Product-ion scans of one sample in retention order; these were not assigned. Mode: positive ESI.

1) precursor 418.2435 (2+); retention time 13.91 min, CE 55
BIG PEAKS [>20%]: 60.996, 61.044, 65.927, 71.086, 105.034, 149.023, 165.070, 178.078, 179.086, 211.953, 213.973, 249.068, 251.047, 304.866, 305.130, 351.552, 693.305, 735.154

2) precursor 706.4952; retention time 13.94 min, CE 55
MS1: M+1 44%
BIG PEAKS [>20%]: 57.071, 327.078, 383.141, 439.204
MID-SIZE PEAKS [5-20%]: 251.047, 304.866, 328.082, 384.145, 440.208, 495.266
SMALL PEAKS [<5%]: 147.117, 178.078, 179.086

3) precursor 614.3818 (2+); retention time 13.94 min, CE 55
BIG PEAKS [>20%]: 105.034, 149.023, 194.974, 196.975, 214.985
MID-SIZE PEAKS [5-20%]: 95.049, 95.086, 145.016, 166.979, 168.979, 178.078, 179.085, 198.970, 212.984, 235.028, 238.964, 266.566, 904.544

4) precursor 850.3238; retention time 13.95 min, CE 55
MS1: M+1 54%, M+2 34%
BIG PEAKS [>20%]: 65.911, 178.078, 179.086, 304.869, 671.476, 699.470
MID-SIZE PEAKS [5-20%]: 65.905, 65.934, 223.024, 243.974, 299.859, 355.315

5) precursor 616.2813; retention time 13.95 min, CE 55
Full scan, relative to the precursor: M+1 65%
BIG PEAKS [>20%]: 178.078, 179.086
MID-SIZE PEAKS [5-20%]: 155.118, 180.089
SMALL PEAKS [<5%]: 98.061, 113.071

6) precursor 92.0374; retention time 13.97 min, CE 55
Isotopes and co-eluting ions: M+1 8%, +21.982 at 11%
BIG PEAKS [>20%]: 52.019
MID-SIZE PEAKS [5-20%]: 54.946, 61.004, 65.039, 65.882, 80.956

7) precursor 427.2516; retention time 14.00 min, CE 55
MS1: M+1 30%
BIG PEAKS [>20%]: 198.991, 213.007, 214.986, 229.002, 232.997, 247.012
MID-SIZE PEAKS [5-20%]: 81.071, 197.012, 230.001, 230.981, 238.002, 248.991, 252.017
SMALL PEAKS [<5%]: 215.985, 217.001, 222.007, 231.018, 236.023

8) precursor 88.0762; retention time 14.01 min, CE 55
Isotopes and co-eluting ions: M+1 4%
BIG PEAKS [>20%]: 88.076
MID-SIZE PEAKS [5-20%]: 70.066
SMALL PEAKS [<5%]: 62.002

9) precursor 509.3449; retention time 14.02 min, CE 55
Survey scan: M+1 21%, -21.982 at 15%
BIG PEAKS [>20%]: 178.078, 179.086, 180.089, 254.248, 282.280, 304.866, 509.346
MID-SIZE PEAKS [5-20%]: 55.959, 57.071, 60.089, 70.943, 74.091, 81.071, 82.901, 181.168, 203.962, 226.216, 491.240

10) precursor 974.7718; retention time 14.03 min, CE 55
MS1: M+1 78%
BIG PEAKS [>20%]: 327.078, 383.141, 439.204
MID-SIZE PEAKS [5-20%]: 147.117, 251.047, 328.082, 384.145, 495.267
SMALL PEAKS [<5%]: 91.055, 233.036, 440.207

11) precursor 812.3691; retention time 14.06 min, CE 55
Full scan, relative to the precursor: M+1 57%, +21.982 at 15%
BIG PEAKS [>20%]: 178.078, 179.086
MID-SIZE PEAKS [5-20%]: 155.118, 180.089
SMALL PEAKS [<5%]: 72.081, 113.071

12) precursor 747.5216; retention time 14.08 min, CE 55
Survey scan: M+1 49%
BIG PEAKS [>20%]: 85.077
MID-SIZE PEAKS [5-20%]: 68.050, 179.086, 327.078, 383.141
SMALL PEAKS [<5%]: 60.937, 60.968, 60.970, 122.953, 147.091, 197.070, 203.124, 272.740, 279.839, 281.259, 284.826, 292.271, 345.249

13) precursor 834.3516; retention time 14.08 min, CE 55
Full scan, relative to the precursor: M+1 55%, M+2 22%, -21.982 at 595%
BIG PEAKS [>20%]: 178.078, 179.086
MID-SIZE PEAKS [5-20%]: 194.126, 207.994, 390.215
SMALL PEAKS [<5%]: 65.914, 134.889, 316.059, 328.161, 416.748, 579.238

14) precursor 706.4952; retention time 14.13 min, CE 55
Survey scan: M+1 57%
BIG PEAKS [>20%]: 57.071, 327.078, 383.141, 439.203
MID-SIZE PEAKS [5-20%]: 251.047, 328.082, 495.266
SMALL PEAKS [<5%]: 147.117, 178.078, 179.086, 233.037, 368.389, 440.206

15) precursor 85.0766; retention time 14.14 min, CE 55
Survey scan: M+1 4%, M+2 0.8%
BIG PEAKS [>20%]: 58.066, 68.050, 85.077
MID-SIZE PEAKS [5-20%]: 56.050, 66.062

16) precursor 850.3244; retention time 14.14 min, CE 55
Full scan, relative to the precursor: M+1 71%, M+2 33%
BIG PEAKS [>20%]: 66.040, 66.050, 101.065, 179.086, 255.174, 324.879, 532.874, 591.055, 766.244

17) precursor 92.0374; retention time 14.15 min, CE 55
BIG PEAKS [>20%]: 52.019, 65.039, 89.003

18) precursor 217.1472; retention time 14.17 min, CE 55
BIG PEAKS [>20%]: 72.938, 74.101, 81.045, 81.096, 89.964, 91.055, 95.086, 105.070, 115.866, 135.066, 138.995, 158.993, 166.980, 175.098, 213.233

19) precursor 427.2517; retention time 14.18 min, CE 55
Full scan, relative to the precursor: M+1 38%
BIG PEAKS [>20%]: 197.012, 198.991, 213.007, 214.986, 229.002, 232.996, 247.012
MID-SIZE PEAKS [5-20%]: 81.071, 217.002, 230.001, 230.980, 238.002, 248.991
SMALL PEAKS [<5%]: 179.086, 215.986, 222.007, 231.018, 252.018

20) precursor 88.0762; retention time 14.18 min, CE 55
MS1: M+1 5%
BIG PEAKS [>20%]: 88.076
SMALL PEAKS [<5%]: 51.916, 61.046, 66.062, 70.066

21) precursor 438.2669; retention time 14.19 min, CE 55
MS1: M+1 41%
BIG PEAKS [>20%]: 57.071, 72.938, 89.964, 90.948, 100.076, 113.964, 116.963, 128.964, 131.974, 143.975, 146.974, 159.969, 172.006, 173.985, 304.862, 304.880, 327.078
MID-SIZE PEAKS [5-20%]: 145.990

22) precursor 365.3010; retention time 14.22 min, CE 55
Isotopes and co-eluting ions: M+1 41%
BIG PEAKS [>20%]: 55.055, 69.071, 81.071, 95.086, 106.015, 121.089, 204.956, 206.885, 207.849, 216.773, 240.115, 273.963, 304.875, 336.063, 338.322, 350.268

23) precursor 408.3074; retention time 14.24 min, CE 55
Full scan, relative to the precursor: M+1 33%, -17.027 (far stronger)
BIG PEAKS [>20%]: 53.964, 65.912, 66.069, 66.099, 81.019, 94.027, 243.792, 264.809, 316.857

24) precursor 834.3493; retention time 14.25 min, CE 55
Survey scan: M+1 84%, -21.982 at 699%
BIG PEAKS [>20%]: 178.077, 179.086, 206.823
MID-SIZE PEAKS [5-20%]: 65.903, 147.971, 162.183, 163.212, 190.142, 194.126, 304.869, 466.934, 514.594, 633.226

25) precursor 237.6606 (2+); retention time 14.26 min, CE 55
BIG PEAKS [>20%]: 55.055, 57.071, 67.055, 69.071, 72.938, 81.071, 83.086, 89.964, 90.948, 93.071, 95.086, 97.065, 97.102, 109.102, 128.964, 167.086, 195.081
MID-SIZE PEAKS [5-20%]: 113.964

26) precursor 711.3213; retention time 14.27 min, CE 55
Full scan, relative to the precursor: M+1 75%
BIG PEAKS [>20%]: 165.070, 179.086
MID-SIZE PEAKS [5-20%]: 86.097, 166.073, 178.078
SMALL PEAKS [<5%]: 69.071

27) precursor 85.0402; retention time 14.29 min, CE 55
BIG PEAKS [>20%]: 85.040
MID-SIZE PEAKS [5-20%]: 56.050, 57.054, 58.066, 65.948, 66.046, 66.067, 68.050, 76.951

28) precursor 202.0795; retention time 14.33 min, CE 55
BIG PEAKS [>20%]: 61.026, 61.074, 61.092, 97.014, 102.091, 107.061, 117.070, 120.056, 134.072, 144.124, 160.088, 161.083

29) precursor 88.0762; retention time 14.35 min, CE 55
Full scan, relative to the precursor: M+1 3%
BIG PEAKS [>20%]: 88.076
SMALL PEAKS [<5%]: 55.981, 56.050, 70.066, 84.864

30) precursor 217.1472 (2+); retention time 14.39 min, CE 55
BIG PEAKS [>20%]: 55.055, 65.610, 68.103, 68.436, 88.363, 110.072, 117.331, 134.072, 135.067, 137.082, 138.995, 148.087, 149.083, 161.868, 175.098, 206.584, 304.864, 353.458

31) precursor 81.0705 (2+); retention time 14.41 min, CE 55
BIG PEAKS [>20%]: 54.035, 79.055, 81.071
MID-SIZE PEAKS [5-20%]: 53.039
SMALL PEAKS [<5%]: 55.038, 67.042

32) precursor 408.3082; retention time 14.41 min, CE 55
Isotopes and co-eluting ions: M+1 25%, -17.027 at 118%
BIG PEAKS [>20%]: 81.019, 94.027, 304.872
MID-SIZE PEAKS [5-20%]: 59.905, 61.049, 65.983, 65.985, 65.994, 66.050, 66.072, 68.045, 108.042, 108.922, 178.121, 187.243, 192.210, 257.100

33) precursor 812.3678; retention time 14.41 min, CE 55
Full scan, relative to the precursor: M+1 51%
BIG PEAKS [>20%]: 178.078, 179.086
MID-SIZE PEAKS [5-20%]: 155.118, 180.089
SMALL PEAKS [<5%]: 72.082, 113.071, 251.047

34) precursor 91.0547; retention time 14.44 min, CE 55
BIG PEAKS [>20%]: 65.039, 91.055
SMALL PEAKS [<5%]: 52.019, 57.936, 63.055, 70.942, 70.974, 70.987, 73.949, 73.962, 88.005, 89.003

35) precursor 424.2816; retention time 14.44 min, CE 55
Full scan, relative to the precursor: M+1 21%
BIG PEAKS [>20%]: 57.071, 67.055, 95.086, 100.876, 101.853, 103.023, 109.102, 119.086, 121.101, 138.910, 143.086, 147.116, 179.086, 207.994, 304.870, 311.807, 330.876

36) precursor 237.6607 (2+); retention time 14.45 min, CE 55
BIG PEAKS [>20%]: 55.055, 57.071, 67.055, 69.071, 81.071, 83.086, 89.964, 90.948, 95.086, 97.102, 109.102, 167.086
MID-SIZE PEAKS [5-20%]: 72.938, 79.055, 93.070, 97.065, 121.101, 128.963

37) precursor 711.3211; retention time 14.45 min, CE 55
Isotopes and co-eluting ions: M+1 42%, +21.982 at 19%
BIG PEAKS [>20%]: 165.070, 179.086
MID-SIZE PEAKS [5-20%]: 86.097, 166.073, 178.078

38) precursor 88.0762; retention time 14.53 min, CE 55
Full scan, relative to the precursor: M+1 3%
BIG PEAKS [>20%]: 88.076
SMALL PEAKS [<5%]: 56.967, 65.947, 66.023, 66.048, 66.894, 70.066

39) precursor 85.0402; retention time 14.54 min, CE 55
BIG PEAKS [>20%]: 58.066, 68.050, 85.040
MID-SIZE PEAKS [5-20%]: 51.936, 65.958

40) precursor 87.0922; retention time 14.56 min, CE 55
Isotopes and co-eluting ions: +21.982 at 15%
BIG PEAKS [>20%]: 70.066, 87.092
MID-SIZE PEAKS [5-20%]: 59.061
SMALL PEAKS [<5%]: 58.935

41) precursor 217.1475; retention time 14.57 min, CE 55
BIG PEAKS [>20%]: 55.055, 67.055, 89.964, 95.061, 110.072, 119.086, 134.072, 135.079, 136.087, 138.995, 148.978, 158.071, 163.097, 173.082, 175.098, 190.108

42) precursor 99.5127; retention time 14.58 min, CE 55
BIG PEAKS [>20%]: 58.030, 69.034, 82.066
MID-SIZE PEAKS [5-20%]: 56.050, 71.050
SMALL PEAKS [<5%]: 50.917, 57.046, 57.936, 58.066, 72.082

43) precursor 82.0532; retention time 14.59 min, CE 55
BIG PEAKS [>20%]: 56.050
MID-SIZE PEAKS [5-20%]: 54.035
SMALL PEAKS [<5%]: 67.042, 79.055

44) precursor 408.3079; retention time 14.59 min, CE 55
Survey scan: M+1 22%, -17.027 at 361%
BIG PEAKS [>20%]: 57.071, 81.019, 105.071, 107.086, 146.092, 152.165, 179.086, 221.155

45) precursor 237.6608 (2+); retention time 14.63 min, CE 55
BIG PEAKS [>20%]: 55.055, 57.071, 67.055, 69.071, 72.938, 81.071, 83.086, 89.964, 90.948, 93.071, 95.086, 97.102, 107.086, 109.102, 121.102, 167.086, 304.875
MID-SIZE PEAKS [5-20%]: 128.964

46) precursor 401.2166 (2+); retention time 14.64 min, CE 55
BIG PEAKS [>20%]: 57.071, 137.060, 147.117, 191.143, 208.039, 248.071, 262.049, 278.082, 304.876, 403.204
MID-SIZE PEAKS [5-20%]: 104.219, 160.061, 172.176, 246.093, 263.056, 264.099, 291.078, 459.266

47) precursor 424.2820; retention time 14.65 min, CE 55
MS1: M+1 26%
BIG PEAKS [>20%]: 80.870, 95.086, 127.064, 130.830, 152.193, 198.897, 304.875

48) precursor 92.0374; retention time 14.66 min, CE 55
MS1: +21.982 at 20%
BIG PEAKS [>20%]: 52.019, 65.039
MID-SIZE PEAKS [5-20%]: 52.955, 53.039, 62.930, 64.957, 85.979, 89.003

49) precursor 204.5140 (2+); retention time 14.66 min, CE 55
BIG PEAKS [>20%]: 72.938, 90.948, 113.964, 121.101, 131.974, 149.024, 154.990, 202.258, 304.878
MID-SIZE PEAKS [5-20%]: 81.070, 93.070, 107.086, 110.072, 121.029, 122.072, 124.087, 135.117, 136.087

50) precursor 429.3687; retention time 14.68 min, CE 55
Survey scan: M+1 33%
BIG PEAKS [>20%]: 57.071, 61.081, 61.090, 65.982, 66.009, 69.071, 81.071, 95.086, 101.930, 154.977, 167.071, 179.086, 190.019, 336.031, 340.767

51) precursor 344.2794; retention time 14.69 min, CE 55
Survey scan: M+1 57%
BIG PEAKS [>20%]: 60.934, 89.060, 92.119, 98.982, 227.262, 304.871

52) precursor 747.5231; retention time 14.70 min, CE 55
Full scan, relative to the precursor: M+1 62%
BIG PEAKS [>20%]: 85.077
MID-SIZE PEAKS [5-20%]: 179.086, 304.880, 327.078, 383.141
SMALL PEAKS [<5%]: 57.071, 68.050, 83.061

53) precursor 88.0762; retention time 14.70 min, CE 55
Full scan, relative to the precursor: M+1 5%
BIG PEAKS [>20%]: 88.076
SMALL PEAKS [<5%]: 57.966, 65.999, 70.066, 72.045

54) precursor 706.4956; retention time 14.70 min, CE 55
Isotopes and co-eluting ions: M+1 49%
BIG PEAKS [>20%]: 57.071, 327.078, 383.141, 439.203
MID-SIZE PEAKS [5-20%]: 251.047, 328.082, 495.267
SMALL PEAKS [<5%]: 69.071, 81.071, 91.055, 95.086, 147.117, 233.036, 368.389, 384.144, 440.208

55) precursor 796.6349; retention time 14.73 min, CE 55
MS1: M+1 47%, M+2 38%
BIG PEAKS [>20%]: 57.071, 95.050, 235.052, 291.115
MID-SIZE PEAKS [5-20%]: 236.055, 347.177
SMALL PEAKS [<5%]: 141.010, 147.117, 159.021

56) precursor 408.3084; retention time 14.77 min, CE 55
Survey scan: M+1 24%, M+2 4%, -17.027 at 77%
BIG PEAKS [>20%]: 81.019, 94.027, 120.081, 202.258, 304.867, 388.914
MID-SIZE PEAKS [5-20%]: 104.983, 116.922, 139.909, 230.168, 358.069, 406.434

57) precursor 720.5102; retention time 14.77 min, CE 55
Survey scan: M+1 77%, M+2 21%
BIG PEAKS [>20%]: 58.066
MID-SIZE PEAKS [5-20%]: 59.061, 304.874, 327.078
SMALL PEAKS [<5%]: 57.071

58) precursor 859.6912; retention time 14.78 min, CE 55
BIG PEAKS [>20%]: 178.078, 179.086
MID-SIZE PEAKS [5-20%]: 180.089, 270.279
SMALL PEAKS [<5%]: 95.086, 209.091, 250.062, 282.279, 304.877

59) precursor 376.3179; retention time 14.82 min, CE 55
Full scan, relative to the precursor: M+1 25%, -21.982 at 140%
BIG PEAKS [>20%]: 202.107, 202.119, 304.876
MID-SIZE PEAKS [5-20%]: 50.951, 50.957, 65.960, 66.000, 86.919, 88.010, 91.055, 142.054, 155.801, 180.116, 201.138, 201.953, 260.289

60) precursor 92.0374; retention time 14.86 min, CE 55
BIG PEAKS [>20%]: 52.019, 65.039
MID-SIZE PEAKS [5-20%]: 59.904, 66.035, 89.003, 89.042

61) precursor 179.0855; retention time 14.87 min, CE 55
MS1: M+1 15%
BIG PEAKS [>20%]: 179.086
SMALL PEAKS [<5%]: 177.070

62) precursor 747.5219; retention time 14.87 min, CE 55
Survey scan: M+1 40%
BIG PEAKS [>20%]: 85.077
MID-SIZE PEAKS [5-20%]: 327.078, 383.142
SMALL PEAKS [<5%]: 57.071, 68.050, 83.061, 179.086, 304.865

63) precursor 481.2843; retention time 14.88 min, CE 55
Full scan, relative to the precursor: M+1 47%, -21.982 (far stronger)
BIG PEAKS [>20%]: 178.078, 179.086, 180.089
MID-SIZE PEAKS [5-20%]: 69.071, 171.044, 181.092, 239.071, 304.873
SMALL PEAKS [<5%]: 81.071, 95.086, 143.049

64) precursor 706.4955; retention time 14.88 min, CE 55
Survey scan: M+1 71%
BIG PEAKS [>20%]: 57.071, 327.078, 383.141, 439.203
MID-SIZE PEAKS [5-20%]: 251.047, 328.082, 384.144, 440.207, 495.266
SMALL PEAKS [<5%]: 91.055, 147.117, 233.036

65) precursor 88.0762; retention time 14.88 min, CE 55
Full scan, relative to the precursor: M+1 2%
BIG PEAKS [>20%]: 88.076
SMALL PEAKS [<5%]: 70.066, 72.045

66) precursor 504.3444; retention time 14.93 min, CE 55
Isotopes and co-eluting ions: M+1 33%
BIG PEAKS [>20%]: 178.078, 179.086
MID-SIZE PEAKS [5-20%]: 86.061, 180.089, 235.052
SMALL PEAKS [<5%]: 57.071, 81.071, 207.064, 236.055, 291.115

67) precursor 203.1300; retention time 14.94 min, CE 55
BIG PEAKS [>20%]: 56.004, 61.023, 65.924, 93.045, 95.061, 105.070, 107.061, 120.056, 121.043, 122.071, 134.072, 135.067, 135.093, 161.083

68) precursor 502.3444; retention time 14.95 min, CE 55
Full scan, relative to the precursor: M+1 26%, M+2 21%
BIG PEAKS [>20%]: 57.071, 235.052, 291.114
MID-SIZE PEAKS [5-20%]: 91.058, 95.050, 178.078, 179.086, 236.055, 304.873, 347.177
SMALL PEAKS [<5%]: 61.029, 91.055, 113.917, 141.010, 147.117, 159.021, 167.056, 198.079

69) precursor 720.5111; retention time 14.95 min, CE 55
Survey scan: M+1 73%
BIG PEAKS [>20%]: 58.066, 59.061
MID-SIZE PEAKS [5-20%]: 204.199, 327.078, 383.142
SMALL PEAKS [<5%]: 57.071

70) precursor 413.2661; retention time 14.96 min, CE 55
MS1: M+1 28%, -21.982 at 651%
BIG PEAKS [>20%]: 55.055, 57.034, 57.071, 67.055, 69.034, 71.086, 71.099, 81.034, 81.071, 83.050, 95.086, 120.081, 124.917, 129.055, 150.892, 259.124, 304.870, 373.713

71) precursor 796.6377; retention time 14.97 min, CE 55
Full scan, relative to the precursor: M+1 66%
BIG PEAKS [>20%]: 95.050, 235.052, 291.115
MID-SIZE PEAKS [5-20%]: 57.071, 179.086, 347.178
SMALL PEAKS [<5%]: 91.055, 159.021, 178.078, 236.055, 292.119

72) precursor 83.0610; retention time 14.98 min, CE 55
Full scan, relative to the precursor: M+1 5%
BIG PEAKS [>20%]: 56.050, 83.061

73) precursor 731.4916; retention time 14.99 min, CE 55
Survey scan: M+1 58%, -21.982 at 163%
BIG PEAKS [>20%]: 69.045
SMALL PEAKS [<5%]: 327.078

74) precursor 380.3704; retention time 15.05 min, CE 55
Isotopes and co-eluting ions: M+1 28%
BIG PEAKS [>20%]: 57.071, 59.032, 60.998, 61.019, 65.898, 65.999, 73.048, 75.027, 77.042, 79.022, 83.086, 91.058, 93.037, 100.058, 107.086, 116.053, 211.950, 304.866

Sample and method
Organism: Bacteroides thetaiotaomicron
Acquired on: Thermo Q-Exactive HF
This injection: material: microbial cells; method: Fmoc-derivatization-LC-HRMS; treatment: 13C-labelled inulin tracer; strain: ATCC 29148; time: 24 h; sample source: Bacteroides thetaiotaomicron cells
Dataset: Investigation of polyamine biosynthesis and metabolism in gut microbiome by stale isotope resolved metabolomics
